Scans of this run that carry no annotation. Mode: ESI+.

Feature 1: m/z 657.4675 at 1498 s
```text
(90.977, 14)
(589.480, 100)
(590.483, 40)
(591.486, 8)
(655.560, 4)
```

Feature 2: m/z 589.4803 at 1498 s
```text
(587.536, 7)
(589.479, 100)
```

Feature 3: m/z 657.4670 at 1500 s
```text
(90.977, 15)
(589.480, 100)
(590.482, 43)
(591.484, 10)
(655.562, 4)
```

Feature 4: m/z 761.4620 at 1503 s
```text
(431.185, 10)
(433.238, 11)
(445.202, 12)
(446.207, 9)
(447.217, 8)
(459.218, 8)
(460.224, 15)
(461.232, 12)
(701.442, 8)
(761.463, 100)
```

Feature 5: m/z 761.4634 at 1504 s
```text
(431.186, 12)
(433.238, 15)
(445.202, 16)
(446.207, 12)
(447.216, 7)
(459.217, 8)
(460.225, 19)
(461.231, 13)
(701.440, 9)
(761.463, 100)
```

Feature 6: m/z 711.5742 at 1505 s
```text
(595.373, 2)
(636.451, 4)
(637.454, 2)
(711.574, 100)
```

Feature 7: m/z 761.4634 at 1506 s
```text
(431.186, 11)
(433.238, 14)
(445.202, 17)
(446.208, 12)
(447.215, 9)
(459.217, 9)
(460.224, 17)
(461.231, 12)
(701.441, 10)
(761.463, 100)
```

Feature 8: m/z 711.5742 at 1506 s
```text
(595.374, 4)
(596.380, 3)
(636.449, 11)
(637.454, 4)
(709.605, 2)
(711.574, 100)
```

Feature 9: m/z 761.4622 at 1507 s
```text
(431.186, 14)
(433.238, 17)
(445.203, 19)
(446.208, 13)
(447.217, 11)
(459.218, 10)
(460.225, 18)
(461.232, 16)
(701.443, 8)
(761.464, 100)
```

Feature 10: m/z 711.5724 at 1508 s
```text
(595.376, 9)
(596.379, 6)
(621.425, 7)
(636.451, 31)
(637.454, 15)
(638.459, 5)
(709.602, 4)
(711.575, 100)
```

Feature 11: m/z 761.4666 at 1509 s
```text
(431.185, 14)
(433.238, 20)
(445.202, 19)
(446.207, 15)
(447.216, 11)
(459.216, 9)
(460.225, 20)
(461.231, 15)
(701.441, 11)
(761.463, 100)
```

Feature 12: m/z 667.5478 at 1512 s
```text
(667.548, 100)
```

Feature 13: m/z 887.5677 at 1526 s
```text
(431.186, 9)
(433.238, 11)
(445.202, 12)
(447.217, 11)
(459.217, 17)
(460.224, 21)
(461.232, 14)
(473.234, 8)
(533.254, 9)
(887.567, 100)
```

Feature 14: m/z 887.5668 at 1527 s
```text
(431.186, 8)
(433.238, 10)
(445.202, 10)
(446.208, 8)
(447.217, 10)
(459.217, 18)
(460.224, 22)
(461.231, 17)
(533.254, 10)
(887.567, 100)
```

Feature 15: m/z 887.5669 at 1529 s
```text
(431.186, 7)
(433.238, 9)
(445.201, 10)
(447.216, 10)
(459.217, 19)
(460.224, 22)
(461.231, 16)
(505.223, 8)
(533.254, 10)
(887.567, 100)
```

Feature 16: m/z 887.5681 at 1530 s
```text
(431.187, 10)
(433.238, 12)
(445.202, 12)
(447.217, 11)
(459.218, 21)
(460.224, 26)
(461.232, 21)
(505.223, 9)
(533.255, 9)
(887.568, 100)
```

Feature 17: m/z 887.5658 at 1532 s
```text
(433.238, 11)
(445.201, 13)
(446.207, 10)
(447.216, 11)
(459.217, 22)
(460.224, 26)
(461.232, 20)
(505.222, 10)
(533.253, 11)
(887.566, 100)
```

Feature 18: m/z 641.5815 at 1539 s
```text
(639.407, 5)
(639.567, 14)
(641.582, 100)
```

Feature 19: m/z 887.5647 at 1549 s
```text
(445.202, 19)
(459.218, 65)
(460.223, 47)
(461.230, 26)
(473.233, 35)
(515.243, 18)
(575.265, 100)
(576.268, 38)
(885.551, 76)
(887.562, 33)
```

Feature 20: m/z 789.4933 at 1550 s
```text
(431.186, 12)
(433.238, 14)
(434.243, 8)
(445.201, 16)
(446.206, 13)
(447.215, 8)
(459.217, 8)
(460.224, 18)
(461.232, 13)
(789.494, 100)
```

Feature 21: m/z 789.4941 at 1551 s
```text
(431.186, 11)
(432.192, 7)
(433.238, 12)
(445.201, 19)
(446.208, 13)
(447.216, 12)
(459.217, 9)
(460.224, 15)
(461.232, 13)
(789.493, 100)
```

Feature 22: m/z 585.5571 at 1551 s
```text
(583.541, 18)
(585.557, 100)
```

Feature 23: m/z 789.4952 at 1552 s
```text
(431.188, 13)
(432.194, 7)
(433.238, 15)
(445.203, 15)
(446.209, 14)
(447.216, 11)
(459.219, 10)
(460.225, 20)
(461.233, 17)
(789.495, 100)
```

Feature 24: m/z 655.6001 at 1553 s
```text
(653.584, 8)
(655.600, 100)
```

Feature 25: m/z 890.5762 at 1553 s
```text
(459.218, 50)
(460.222, 64)
(461.228, 26)
(473.233, 30)
(474.237, 33)
(575.266, 62)
(576.269, 100)
(577.272, 21)
(870.561, 20)
(888.566, 36)
```

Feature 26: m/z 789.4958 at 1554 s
```text
(431.187, 11)
(433.238, 13)
(434.243, 6)
(445.202, 15)
(446.208, 12)
(447.216, 8)
(459.217, 9)
(460.225, 19)
(461.232, 14)
(789.495, 100)
```

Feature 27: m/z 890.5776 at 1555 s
```text
(459.217, 45)
(460.222, 56)
(461.227, 25)
(473.232, 27)
(474.237, 29)
(575.265, 68)
(576.268, 100)
(577.272, 24)
(870.561, 21)
(888.566, 40)
```

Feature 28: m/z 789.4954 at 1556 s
```text
(431.187, 14)
(432.191, 8)
(433.238, 18)
(445.202, 18)
(446.209, 13)
(447.217, 12)
(459.218, 10)
(460.225, 19)
(461.232, 17)
(789.495, 100)
```

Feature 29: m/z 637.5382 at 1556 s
```text
(226.951, 9)
(637.538, 100)
```

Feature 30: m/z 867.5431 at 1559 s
```text
(433.238, 18)
(445.202, 17)
(459.219, 26)
(460.226, 46)
(461.232, 28)
(505.223, 16)
(533.255, 35)
(593.276, 37)
(594.279, 16)
(867.542, 100)
```

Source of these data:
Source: Pseudo-nitzschia multistriata
Instrument: Bruker Daltonics maXis series
Run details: material: cell pellet endo-metabolites; medium: artificial sea water
Study: MetaboLights MTBLS1714 - GNPS A metabolomics exploration of the sexual phase in the marine diatom Pseudo-nitzschia multistriata
